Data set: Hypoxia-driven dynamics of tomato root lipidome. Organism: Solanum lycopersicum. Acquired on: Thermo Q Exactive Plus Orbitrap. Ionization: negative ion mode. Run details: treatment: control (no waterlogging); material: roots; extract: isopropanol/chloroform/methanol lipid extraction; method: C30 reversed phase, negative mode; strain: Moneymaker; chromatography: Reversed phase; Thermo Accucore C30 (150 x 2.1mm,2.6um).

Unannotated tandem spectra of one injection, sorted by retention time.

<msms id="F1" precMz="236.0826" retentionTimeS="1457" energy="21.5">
<mz>91.930 103.919 133.977 135.993 141.112 174.009 176.024 178.040 190.927 194.034 204.942 236.082</mz>
<RelativeIntensity>29 24 6 8 5 24 72 100 8 7 9 26</RelativeIntensity>
</msms>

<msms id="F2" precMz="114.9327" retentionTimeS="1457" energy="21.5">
<mz>61.986 68.994 92.081 97.930 99.924 114.933</mz>
<RelativeIntensity>3 36 3 9 51 100</RelativeIntensity>
</msms>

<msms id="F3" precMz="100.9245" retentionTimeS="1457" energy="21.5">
<mz>99.924 100.902 100.925 100.932 100.966 101.023</mz>
<RelativeIntensity>32 1 36 100 4 1</RelativeIntensity>
</msms>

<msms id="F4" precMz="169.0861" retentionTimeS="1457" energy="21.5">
<mz>64.096 97.064 100.966 125.060 125.096 134.907 169.086</mz>
<RelativeIntensity>7 12 9 13 100 8 53</RelativeIntensity>
</msms>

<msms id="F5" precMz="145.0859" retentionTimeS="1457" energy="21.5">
<mz>83.049 99.080 99.924 100.932 101.059 101.933 115.919 116.919 116.927 145.086</mz>
<RelativeIntensity>17 6 6 36 13 4 100 10 4 13</RelativeIntensity>
</msms>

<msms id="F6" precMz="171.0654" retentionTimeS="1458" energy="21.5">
<mz>99.080 127.075 127.112 171.065</mz>
<RelativeIntensity>15 100 20 70</RelativeIntensity>
</msms>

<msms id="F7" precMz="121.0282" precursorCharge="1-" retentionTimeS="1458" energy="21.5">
<mz>57.360 67.243 70.509 82.697 94.028 115.731 121.028</mz>
<RelativeIntensity>3 3 26 3 4 3 100</RelativeIntensity>
</msms>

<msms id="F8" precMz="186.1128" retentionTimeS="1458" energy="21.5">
<mz>125.096 142.897 158.892 175.145 186.113</mz>
<RelativeIntensity>50 5 7 3 100</RelativeIntensity>
</msms>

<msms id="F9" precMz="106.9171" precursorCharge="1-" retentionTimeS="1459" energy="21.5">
<mz>52.867 70.433 89.924 94.465 106.917</mz>
<RelativeIntensity>12 100 23 11 81</RelativeIntensity>
</msms>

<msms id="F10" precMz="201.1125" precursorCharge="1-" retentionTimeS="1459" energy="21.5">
<mz>99.924 112.938 139.111 156.893 157.087 158.892 159.893 183.102 201.113</mz>
<RelativeIntensity>14 28 18 10 8 24 33 17 100</RelativeIntensity>
</msms>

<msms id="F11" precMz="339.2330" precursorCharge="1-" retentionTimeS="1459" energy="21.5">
<mz>163.111 339.233</mz>
<RelativeIntensity>4 100</RelativeIntensity>
</msms>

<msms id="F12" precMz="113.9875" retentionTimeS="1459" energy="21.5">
<mz>59.048 68.994 69.998 97.930 113.988</mz>
<RelativeIntensity>5 100 91 12 16</RelativeIntensity>
</msms>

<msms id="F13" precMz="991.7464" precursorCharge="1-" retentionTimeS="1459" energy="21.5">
<mz>69.049 104.082 113.023 157.013 163.032 241.217 255.233 279.233 729.519 735.505 736.055 749.520 991.746</mz>
<RelativeIntensity>1 1 1 1 1 7 9 3 2 7 1 4 100</RelativeIntensity>
</msms>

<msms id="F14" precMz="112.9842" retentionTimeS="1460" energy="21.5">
<mz>68.994 112.984</mz>
<RelativeIntensity>100 10</RelativeIntensity>
</msms>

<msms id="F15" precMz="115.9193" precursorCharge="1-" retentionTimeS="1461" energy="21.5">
<mz>99.924 115.919</mz>
<RelativeIntensity>13 100</RelativeIntensity>
</msms>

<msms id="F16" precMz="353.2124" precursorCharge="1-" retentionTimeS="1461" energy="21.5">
<mz>94.000 197.988 353.212</mz>
<RelativeIntensity>1 2 100</RelativeIntensity>
</msms>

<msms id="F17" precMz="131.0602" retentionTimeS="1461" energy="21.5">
<mz>53.003 74.033 85.065 87.044 89.070 98.938 99.924 113.925 131.060</mz>
<RelativeIntensity>3 3 5 21 3 4 10 41 100</RelativeIntensity>
</msms>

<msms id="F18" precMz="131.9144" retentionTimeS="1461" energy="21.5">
<mz>99.924 100.932 115.919</mz>
<RelativeIntensity>6 8 100</RelativeIntensity>
</msms>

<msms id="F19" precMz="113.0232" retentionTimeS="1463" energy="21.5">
<mz>68.994</mz>
<RelativeIntensity>100</RelativeIntensity>
</msms>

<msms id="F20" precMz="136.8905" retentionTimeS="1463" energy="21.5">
<mz>93.033 102.077 136.891</mz>
<RelativeIntensity>22 1 100</RelativeIntensity>
</msms>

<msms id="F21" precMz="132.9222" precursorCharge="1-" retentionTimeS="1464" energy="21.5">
<mz>70.882 100.932 115.919 116.920 132.922</mz>
<RelativeIntensity>2 8 100 4 19</RelativeIntensity>
</msms>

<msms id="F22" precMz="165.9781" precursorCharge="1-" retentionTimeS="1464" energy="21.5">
<mz>57.974 134.006 165.978</mz>
<RelativeIntensity>1 1 100</RelativeIntensity>
</msms>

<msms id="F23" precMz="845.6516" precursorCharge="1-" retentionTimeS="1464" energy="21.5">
<mz>58.887 102.902 256.129 269.250 303.688 721.457</mz>
<RelativeIntensity>51 55 54 100 60 59</RelativeIntensity>
</msms>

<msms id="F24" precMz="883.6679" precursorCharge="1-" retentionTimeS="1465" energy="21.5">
<mz>85.971 163.032 256.276 390.877 756.957</mz>
<RelativeIntensity>50 100 59 52 63</RelativeIntensity>
</msms>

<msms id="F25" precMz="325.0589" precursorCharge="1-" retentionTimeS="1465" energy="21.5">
<mz>161.017 162.025 163.032 325.059</mz>
<RelativeIntensity>1 30 15 100</RelativeIntensity>
</msms>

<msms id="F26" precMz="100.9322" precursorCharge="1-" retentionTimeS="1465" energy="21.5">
<mz>99.924 100.901 100.925 100.932 100.967</mz>
<RelativeIntensity>29 1 34 100 1</RelativeIntensity>
</msms>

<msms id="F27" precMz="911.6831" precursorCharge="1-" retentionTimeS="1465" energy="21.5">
<mz>253.093 279.233 367.358 603.451 911.673</mz>
<RelativeIntensity>9 74 100 3 3</RelativeIntensity>
</msms>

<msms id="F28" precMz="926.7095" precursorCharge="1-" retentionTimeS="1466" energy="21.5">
<mz>68.945 100.039 101.023 119.034 142.050 283.264 283.296 297.280 307.265 325.275 355.284 385.297 614.440 880.708</mz>
<RelativeIntensity>47 57 5 6 9 100 4 73 5 36 5 4 6 14</RelativeIntensity>
</msms>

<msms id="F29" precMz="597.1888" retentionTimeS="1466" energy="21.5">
<mz>68.994 100.932 112.984 115.919 147.055 158.974 163.033 455.160 487.554 569.486</mz>
<RelativeIntensity>3 19 15 44 11 100 56 3 3 24</RelativeIntensity>
</msms>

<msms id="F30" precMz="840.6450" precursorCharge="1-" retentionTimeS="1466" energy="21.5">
<mz>100.932 115.919 158.974 204.211 267.101 279.233 293.249 367.357 381.374 458.262 529.477 578.417 840.648</mz>
<RelativeIntensity>13 41 100 3 3 99 18 8 28 3 3 7 80</RelativeIntensity>
</msms>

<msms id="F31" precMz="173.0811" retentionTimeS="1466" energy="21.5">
<mz>59.012 99.924 100.944 111.080 115.919 116.927 127.112 129.055 129.878 146.070 156.894 173.081</mz>
<RelativeIntensity>8 10 4 56 8 10 5 5 11 3 5 100</RelativeIntensity>
</msms>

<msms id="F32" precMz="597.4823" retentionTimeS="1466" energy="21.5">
<mz>71.014 71.019 100.932 112.985 115.919 115.969 140.121 147.055 158.974 163.033 419.997 569.487 597.482</mz>
<RelativeIntensity>1 3 5 3 13 1 1 3 26 13 1 7 100</RelativeIntensity>
</msms>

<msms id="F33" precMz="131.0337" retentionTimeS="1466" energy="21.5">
<mz>50.900 84.017 85.064 87.044 90.982 98.937 99.924 113.023 113.925 131.034</mz>
<RelativeIntensity>4 4 15 32 4 5 32 4 100 13</RelativeIntensity>
</msms>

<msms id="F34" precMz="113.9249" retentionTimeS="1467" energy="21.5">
<mz>57.033 59.049 68.994 69.998 71.033 97.930 113.925</mz>
<RelativeIntensity>1 2 51 41 5 14 100</RelativeIntensity>
</msms>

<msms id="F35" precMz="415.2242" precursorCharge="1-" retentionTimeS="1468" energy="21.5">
<mz>70.021 70.025 104.876 120.999 224.954 291.103 355.774</mz>
<RelativeIntensity>100 27 13 16 13 17 16</RelativeIntensity>
</msms>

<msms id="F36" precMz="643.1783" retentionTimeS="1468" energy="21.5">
<mz>99.084 100.932 115.919 158.974 282.108 597.483</mz>
<RelativeIntensity>3 15 50 100 3 15</RelativeIntensity>
</msms>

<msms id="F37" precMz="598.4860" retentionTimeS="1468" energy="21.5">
<mz>71.087 100.932 112.984 115.919 116.919 147.056 158.975 159.975 163.033 164.035 421.345 570.492 572.359 598.485</mz>
<RelativeIntensity>5 2 3 6 3 2 12 5 12 4 1 6 1 100</RelativeIntensity>
</msms>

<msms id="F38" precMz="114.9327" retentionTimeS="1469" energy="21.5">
<mz>68.994 71.012 97.930 99.924 114.933</mz>
<RelativeIntensity>14 1 12 53 100</RelativeIntensity>
</msms>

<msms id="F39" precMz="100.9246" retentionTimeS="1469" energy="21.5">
<mz>99.924 100.902 100.925 100.932 100.966</mz>
<RelativeIntensity>34 1 37 100 2</RelativeIntensity>
</msms>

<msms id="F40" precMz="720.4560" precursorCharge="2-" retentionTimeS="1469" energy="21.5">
<mz>152.995 277.217 278.220 279.233 280.236 413.210 414.213 415.225 589.341 590.349 720.455 1161.677 1163.692 1164.700</mz>
<RelativeIntensity>7 100 11 41 4 41 4 8 3 5 9 6 8 4</RelativeIntensity>
</msms>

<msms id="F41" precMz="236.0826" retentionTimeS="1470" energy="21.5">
<mz>87.924 91.930 103.919 106.918 107.925 135.993 146.937 174.009 176.024 178.040 190.928 203.940 204.939 236.083</mz>
<RelativeIntensity>10 31 31 7 8 8 8 32 86 100 6 13 11 26</RelativeIntensity>
</msms>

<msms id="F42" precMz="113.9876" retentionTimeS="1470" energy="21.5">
<mz>52.975 57.033 59.049 68.994 69.998 97.930 113.988</mz>
<RelativeIntensity>2 3 5 100 84 26 15</RelativeIntensity>
</msms>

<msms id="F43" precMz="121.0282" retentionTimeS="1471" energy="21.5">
<mz>59.946 70.925 94.028 121.028</mz>
<RelativeIntensity>3 3 5 100</RelativeIntensity>
</msms>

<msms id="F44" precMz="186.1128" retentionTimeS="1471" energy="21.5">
<mz>70.014 125.096 127.888 141.904 142.897 158.892 169.085 186.113</mz>
<RelativeIntensity>28 62 4 5 45 71 4 100</RelativeIntensity>
</msms>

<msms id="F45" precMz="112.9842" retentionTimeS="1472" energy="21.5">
<mz>68.994 112.984</mz>
<RelativeIntensity>100 9</RelativeIntensity>
</msms>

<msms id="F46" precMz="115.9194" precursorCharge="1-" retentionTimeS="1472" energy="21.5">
<mz>99.924 115.919</mz>
<RelativeIntensity>13 100</RelativeIntensity>
</msms>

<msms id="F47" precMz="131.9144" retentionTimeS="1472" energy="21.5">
<mz>99.924 100.932 115.919</mz>
<RelativeIntensity>8 4 100</RelativeIntensity>
</msms>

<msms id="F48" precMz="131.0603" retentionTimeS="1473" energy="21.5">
<mz>64.954 85.064 87.044 99.924 113.925 131.060</mz>
<RelativeIntensity>2 6 16 15 55 100</RelativeIntensity>
</msms>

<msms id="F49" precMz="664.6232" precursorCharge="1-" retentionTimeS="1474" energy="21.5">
<mz>255.233 298.275 337.349 408.386 664.625</mz>
<RelativeIntensity>1 2 2 1 100</RelativeIntensity>
</msms>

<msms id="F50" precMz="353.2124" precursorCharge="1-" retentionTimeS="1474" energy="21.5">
<mz>50.913 70.877 105.939 218.902 353.212</mz>
<RelativeIntensity>1 4 2 1 100</RelativeIntensity>
</msms>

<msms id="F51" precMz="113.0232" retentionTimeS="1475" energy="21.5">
<mz>68.994</mz>
<RelativeIntensity>100</RelativeIntensity>
</msms>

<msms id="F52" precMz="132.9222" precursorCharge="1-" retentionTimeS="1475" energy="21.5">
<mz>70.880 100.932 115.919 116.919 132.922</mz>
<RelativeIntensity>2 8 100 5 17</RelativeIntensity>
</msms>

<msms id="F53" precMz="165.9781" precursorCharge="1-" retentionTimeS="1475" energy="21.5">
<mz>57.975 134.006 165.978</mz>
<RelativeIntensity>1 1 100</RelativeIntensity>
</msms>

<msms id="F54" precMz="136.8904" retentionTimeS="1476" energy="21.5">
<mz>93.033 124.039 136.891</mz>
<RelativeIntensity>20 1 100</RelativeIntensity>
</msms>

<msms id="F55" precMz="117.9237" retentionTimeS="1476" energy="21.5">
<mz>99.924 100.924 101.923 117.927</mz>
<RelativeIntensity>52 10 2 100</RelativeIntensity>
</msms>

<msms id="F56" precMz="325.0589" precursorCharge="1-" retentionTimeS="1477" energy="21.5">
<mz>161.017 162.025 163.032 325.059</mz>
<RelativeIntensity>1 30 16 100</RelativeIntensity>
</msms>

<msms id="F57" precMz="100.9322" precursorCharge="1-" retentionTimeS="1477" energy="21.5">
<mz>99.924 100.903 100.925 100.932 100.965 101.023</mz>
<RelativeIntensity>30 1 35 100 1 1</RelativeIntensity>
</msms>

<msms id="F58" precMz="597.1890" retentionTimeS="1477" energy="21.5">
<mz>53.939 63.056 68.994 100.932 112.984 115.919 147.055 158.974 163.033 494.206 569.488</mz>
<RelativeIntensity>2 3 3 16 15 47 4 100 27 3 11</RelativeIntensity>
</msms>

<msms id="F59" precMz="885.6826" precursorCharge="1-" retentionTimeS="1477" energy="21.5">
<mz>163.032 241.004 255.230 307.845</mz>
<RelativeIntensity>100 60 62 54</RelativeIntensity>
</msms>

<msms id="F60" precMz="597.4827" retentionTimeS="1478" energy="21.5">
<mz>68.999 100.932 101.907 112.984 115.919 116.919 147.055 158.974 159.975 163.032 192.149 519.600 569.486 597.481</mz>
<RelativeIntensity>38 10 2 11 27 2 2 65 3 14 2 2 5 100</RelativeIntensity>
</msms>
